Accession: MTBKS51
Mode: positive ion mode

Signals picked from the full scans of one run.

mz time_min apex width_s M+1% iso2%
240.045 2.55 4.5e2 3 14 -
120.078 2.56 4.7e2 4 - -
236.130 2.57 1.4e2 4 - -
384.103 2.63 2.8e2 3 - -
369.989 2.63 1.5e2 3 - -
158.080 2.64 1.6e2 4 - -
178.088 2.67 1.8e2 3 - -
220.115 2.70 1.8e2 4 - -
125.022 2.73 1.9e2 4 5 -
400.134 2.82 4.2e2 3 - -
534.004 2.82 1.6e2 3 21 -
238.089 2.82 4.2e2 3 13 -
188.108 2.82 2.7e2 3 - -
192.139 2.89 1.7e2 2 - -
146.062 2.92 2.3e2 3 11 -
180.050 3.07 1.5e2 4 - -
395.007 3.07 1.5e2 2 - -
158.961 3.19 1.7e2 62 - -
188.067 3.22 4.3e2 3 - -
205.094 3.22 2.2e2 3 - -
502.972 3.32 2.2e2 3 21 -
422.010 3.32 2.0e2 5 - -
252.101 3.33 1.7e3 4 - -
369.100 3.33 1.0e3 3 21 10
817.140 3.33 4.0e2 3 42 22
414.145 3.34 2.5e3 3 - -
862.188 3.34 1.4e3 3 41 28
207.052 3.34 1.2e3 2 - -
415.155 3.34 6.6e2 3 - -
416.150 3.34 4.5e2 3 - -
907.236 3.34 4.2e2 2 44 41
253.108 3.34 4.2e2 3 - -
130.064 3.34 4.1e2 4 14 -
381.130 3.34 3.6e2 3 - -
254.104 3.34 3.2e2 3 - -
498.152 3.34 3.1e2 3 33 -
494.102 3.34 2.7e2 2 - -
208.061 3.34 2.4e2 3 - -
184.114 3.34 1.9e2 3 - -
942.145 3.34 1.6e2 2 - -
987.190 3.34 1.6e2 2 - -
548.019 3.35 1.9e2 4 26 -
202.122 3.36 6.2e2 4 - -
467.059 3.36 1.4e2 5 25 -
207.060 3.42 2.7e2 3 - -
249.083 3.48 2.0e2 3 - -
277.162 3.60 1.8e2 4 17 4
595.147 3.72 2.8e2 3 36 7
741.195 3.73 1.0e3 3 40 -
433.099 3.73 1.8e2 3 29 -
364.119 3.73 1.4e2 3 - -
182.062 3.74 2.8e2 3 12 4
635.130 3.81 1.7e2 3 36 -
411.077 3.81 1.5e2 3 22 -
225.070 3.82 7.7e2 3 - -
440.031 3.82 2.6e2 4 - -
386.110 3.82 2.3e2 2 - -
441.036 3.82 1.9e2 3 - -
664.086 3.82 1.6e2 4 - -
224.065 3.82 1.4e2 3 - -
425.073 3.82 1.4e2 3 - -
399.110 3.86 6.8e2 3 25 12
237.065 3.86 5.4e2 3 - -
160.074 3.86 3.4e2 3 14 -
532.981 3.86 1.5e2 2 29 40
193.123 3.91 3.1e2 3 14 6
207.061 3.97 4.7e2 3 - -
404.142 3.97 3.4e2 4 22 -
225.072 3.97 2.7e2 4 15 -
611.139 3.97 2.1e2 4 - -
440.028 3.97 1.4e2 3 - -
207.136 4.01 3.1e2 3 - -
1343.296 4.15 2.2e2 3 61 32
113.964 4.19 1.4e2 372 - -
595.144 4.25 2.0e3 4 31 9
433.101 4.25 2.6e2 5 24 -
236.178 4.33 6.4e2 4 - -
160.075 4.45 2.6e2 4 13 -
237.066 4.45 2.1e2 4 16 -
399.110 4.45 1.9e2 3 - -
225.146 4.54 1.5e2 3 14 -
207.135 4.55 2.4e2 3 - -
579.150 4.59 9.4e2 4 30 10
433.101 4.59 4.5e2 4 26 -
436.169 4.78 3.0e2 4 22 -
441.124 4.79 3.1e2 4 - -
457.099 4.79 1.4e2 5 27 -
527.159 4.86 1.4e2 2 - -
207.049 4.87 1.6e3 3 - -
1045.160 4.87 4.5e2 4 50 22
225.074 4.87 2.8e2 4 9 -
705.100 4.87 2.7e2 4 39 16
175.037 4.87 2.5e2 4 19 -
703.121 4.87 2.3e2 3 35 -
512.190 4.87 2.2e2 4 - -
1385.223 4.87 1.4e2 3 - -
647.100 4.88 1.5e3 4 31 11
1075.121 4.88 8.2e2 4 51 33
340.069 4.88 7.6e2 4 - -
735.058 4.88 6.3e2 4 - -
